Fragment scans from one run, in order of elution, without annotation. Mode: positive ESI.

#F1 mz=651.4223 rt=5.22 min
{357.2002, 7}, {356.1891, 22}, {355.1860, 100}, {355.1445, 4}, {341.2068, 28}
{339.1909, 18}, {338.1789, 6}, {337.1753, 25}, {323.1974, 4}, {217.0814, 10}
{184.0734, 7}

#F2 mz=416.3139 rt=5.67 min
{416.3142, 100}, {327.2164, 17}, {271.1537, 16}, {215.0916, 6}, {197.0809, 94}
{195.0652, 32}, {169.0860, 38}, {167.0703, 15}, {155.0703, 6}, {153.0546, 7}
{151.0754, 20}, {141.0910, 6}, {123.0804, 16}, {119.0856, 7}

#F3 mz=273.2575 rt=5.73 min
{273.2616, 100}, {217.1954, 37}, {189.1639, 31}, {163.1481, 44}, {161.1327, 44}
{149.1326, 83}, {147.1168, 31}, {135.1168, 37}, {123.1168, 70}, {121.1011, 57}
{109.1012, 71}, {107.0856, 49}, {95.0855, 89}, {81.0700, 67}

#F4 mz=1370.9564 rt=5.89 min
{708.5145, 5}, {664.4572, 29}, {663.4538, 60}, {608.3943, 20}, {607.3911, 43}
{552.3316, 18}, {551.3284, 50}, {496.2692, 28}, {495.2657, 100}, {440.2068, 12}
{439.2030, 48}, {384.1446, 4}, {383.1408, 20}, {327.0781, 5}

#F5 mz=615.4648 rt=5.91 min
{615.4599, 100}, {338.2375, 3}, {337.2344, 13}, {336.2223, 10}, {335.2190, 42}
{319.2238, 3}, {317.2085, 3}, {303.2296, 2}, {236.1345, 2}, {235.1304, 12}
{221.1537, 2}, {181.1228, 2}, {121.1014, 2}, {109.1013, 2}

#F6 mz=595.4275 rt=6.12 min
{319.2228, 6}, {318.2118, 23}, {317.2085, 100}, {107.0858, 3}, {95.0856, 4}
{81.0701, 4}

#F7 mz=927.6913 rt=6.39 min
{927.6909, 100}, {761.9838, 3}, {648.4661, 14}, {647.4523, 24}, {616.4639, 28}
{615.4598, 60}, {547.3666, 10}, {507.3383, 16}, {336.2280, 13}, {335.2188, 71}
{317.2120, 4}, {235.1329, 4}, {195.1010, 6}, {95.0862, 3}

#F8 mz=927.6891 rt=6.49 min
{927.6888, 100}, {648.4559, 18}, {647.4509, 35}, {617.4844, 9}, {616.4636, 43}
{615.4597, 93}, {547.3605, 15}, {508.3408, 8}, {507.3288, 24}, {336.2226, 18}
{335.2187, 89}, {317.2145, 9}, {235.1341, 9}, {195.0992, 17}

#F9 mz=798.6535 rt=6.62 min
{731.4604, 8}, {618.5817, 8}, {601.5747, 10}, {600.5712, 17}, {280.2632, 6}
{263.2562, 22}, {262.2527, 100}, {262.2274, 5}, {250.2528, 7}, {119.0870, 4}
{109.1024, 4}, {95.0857, 5}, {94.0651, 4}, {81.0700, 5}

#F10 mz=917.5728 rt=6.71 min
{886.5580, 36}, {885.5502, 49}, {640.2844, 29}, {639.2820, 61}, {607.2554, 45}
{580.2653, 28}, {579.2612, 62}, {565.2451, 67}, {552.2720, 27}, {547.2330, 23}
{521.2557, 30}, {504.2496, 33}, {503.2439, 100}, {465.2277, 23}

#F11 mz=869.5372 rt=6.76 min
{803.5538, 12}, {802.5521, 59}, {801.5491, 100}, {593.2762, 43}, {592.2678, 13}
{561.3124, 4}, {533.2547, 37}, {522.3124, 14}, {521.3083, 38}, {337.2792, 4}
{299.0701, 5}, {97.0294, 4}, {95.0856, 5}, {81.0707, 4}

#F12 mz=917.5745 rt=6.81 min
{917.5681, 41}, {886.5569, 48}, {885.5523, 61}, {640.2867, 35}, {639.2811, 85}
{607.2533, 58}, {580.2648, 38}, {579.2607, 83}, {565.2445, 75}, {552.2714, 37}
{547.2344, 29}, {521.2556, 36}, {504.2467, 43}, {503.2437, 100}

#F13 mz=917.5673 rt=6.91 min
{886.5746, 20}, {885.5715, 34}, {639.2810, 42}, {607.2679, 43}, {580.2598, 39}
{579.2599, 55}, {566.2579, 27}, {565.2443, 69}, {552.2840, 29}, {547.2463, 23}
{521.2640, 21}, {504.2478, 36}, {503.2453, 100}, {465.2388, 26}

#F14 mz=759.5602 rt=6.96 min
{759.5551, 39}, {479.3141, 8}, {433.3102, 3}, {432.2979, 6}, {209.1175, 3}
{185.0771, 9}, {184.0734, 100}, {125.0012, 5}, {86.0966, 12}, {81.0708, 4}

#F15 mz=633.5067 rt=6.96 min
{633.5069, 100}, {350.2387, 16}, {349.2353, 75}, {349.1946, 3}, {349.1745, 2}
{335.2260, 7}, {277.2199, 3}, {250.1494, 3}, {249.1461, 21}, {235.1312, 4}
{195.1019, 2}

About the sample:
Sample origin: Zea mays with Bacillus subtilis
MS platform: Q-Exactive
Preparation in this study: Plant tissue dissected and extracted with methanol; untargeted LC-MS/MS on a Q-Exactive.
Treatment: Bacillus subtilis inoculation
Material: corn plant tissue
Extract: methanol
Dataset: Corn-Bacillus Interaction V
Keywords: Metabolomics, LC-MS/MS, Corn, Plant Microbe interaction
